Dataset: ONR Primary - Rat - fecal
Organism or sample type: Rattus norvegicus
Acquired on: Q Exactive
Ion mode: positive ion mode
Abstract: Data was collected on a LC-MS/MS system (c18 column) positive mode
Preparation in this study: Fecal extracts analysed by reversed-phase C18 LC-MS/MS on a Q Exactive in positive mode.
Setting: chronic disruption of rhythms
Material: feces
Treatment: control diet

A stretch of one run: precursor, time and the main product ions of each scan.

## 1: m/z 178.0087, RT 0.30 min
m/z: 178.0091; 172.9522; 167.0231; 158.9966; 154.0351; 150.0167; 149.0300; 149.0122; 141.1106; 134.0193; 133.0247; 132.0477; 132.0209; 131.0190; 131.0018; 119.0490; 98.9757; 88.0217; 84.9602; 84.0810; 58.0656; 56.9654
rel. int.: 0.33; 0.13; 0.10; 0.04; 0.17; 0.03; 0.04; 0.33; 0.10; 1.00; 0.50; 0.20; 0.24; 0.27; 0.15; 0.16; 0.04; 0.09; 0.05; 0.04; 0.05; 0.19

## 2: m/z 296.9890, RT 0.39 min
m/z: 296.9880; 214.9839; 197.0905; 196.9736; 193.0016; 178.9638; 163.0867; 152.0690; 130.0865; 122.0735; 112.1114; 101.9486; 84.0810; 73.0052; 70.0656; 64.0284
rel. int.: 0.04; 0.64; 0.07; 1.00; 0.06; 0.05; 0.04; 0.05; 0.03; 0.03; 0.03; 0.03; 0.12; 0.02; 0.05; 0.02

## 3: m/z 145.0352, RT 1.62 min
m/z: 122.0192; 121.9664; 120.9810; 102.9704; 97.0074; 85.9629; 84.9599; 72.0811; 56.9652
rel. int.: 0.63; 0.09; 0.04; 0.21; 0.04; 0.02; 1.00; 0.02; 0.02

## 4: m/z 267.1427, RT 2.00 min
m/z: 267.1432; 248.9014; 207.1108; 192.9105; 168.2037; 129.8907; 83.0218; 75.0160; 68.9821; 61.0091
rel. int.: 1.00; 0.10; 0.88; 0.11; 0.06; 0.06; 0.37; 0.05; 0.06; 0.06

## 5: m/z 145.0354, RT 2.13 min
m/z: 122.0194; 121.9662; 120.9809; 102.9705; 97.0078; 84.9599; 62.9296
rel. int.: 0.86; 0.20; 0.04; 0.17; 0.06; 1.00; 0.02

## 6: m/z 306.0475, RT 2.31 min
m/z: 306.0476; 291.0239; 258.0447; 171.8671; 66.9377
rel. int.: 1.00; 0.18; 0.22; 0.04; 0.03

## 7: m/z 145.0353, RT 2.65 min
m/z: 122.0194; 121.9664; 120.9810; 103.9558; 102.9705; 97.0078; 84.9600; 62.9296
rel. int.: 0.90; 0.24; 0.05; 0.02; 0.19; 0.08; 1.00; 0.02

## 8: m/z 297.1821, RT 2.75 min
m/z: 297.1828; 288.9581; 250.9388; 233.9310; 232.9287; 222.9452; 214.9169; 204.9339; 186.9227; 161.1462; 141.1273; 139.0504; 125.0955; 121.0400; 99.0807; 84.9599; 81.0702
rel. int.: 0.58; 0.04; 0.26; 0.05; 0.67; 0.04; 0.04; 0.09; 0.04; 0.04; 0.04; 1.00; 0.05; 0.08; 0.04; 0.06; 0.04

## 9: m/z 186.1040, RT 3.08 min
m/z: 186.1042; 116.9971; 98.9870; 88.0217; 84.9599; 83.0860; 76.0172; 72.8932; 51.9879
rel. int.: 1.00; 0.05; 0.04; 0.32; 0.38; 0.07; 0.04; 0.05; 0.04

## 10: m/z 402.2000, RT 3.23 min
m/z: 325.1522; 321.1161; 202.0841; 146.0585
rel. int.: 0.45; 0.07; 1.00; 0.16

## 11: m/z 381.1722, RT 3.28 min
m/z: 303.1682; 299.2003; 253.1939; 238.1719; 197.1322; 180.1020; 172.2036; 149.1870; 124.0760; 83.0857
rel. int.: 0.06; 1.00; 0.33; 0.08; 0.06; 0.34; 0.04; 0.03; 0.05; 0.03

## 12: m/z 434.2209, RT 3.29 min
m/z: 393.2220; 317.2133; 299.2322; 299.2003; 271.2055; 267.0865; 253.1955; 85.0798; 62.0755; 53.0053
rel. int.: 0.05; 0.06; 0.04; 1.00; 0.34; 0.04; 0.27; 0.03; 0.04; 0.03
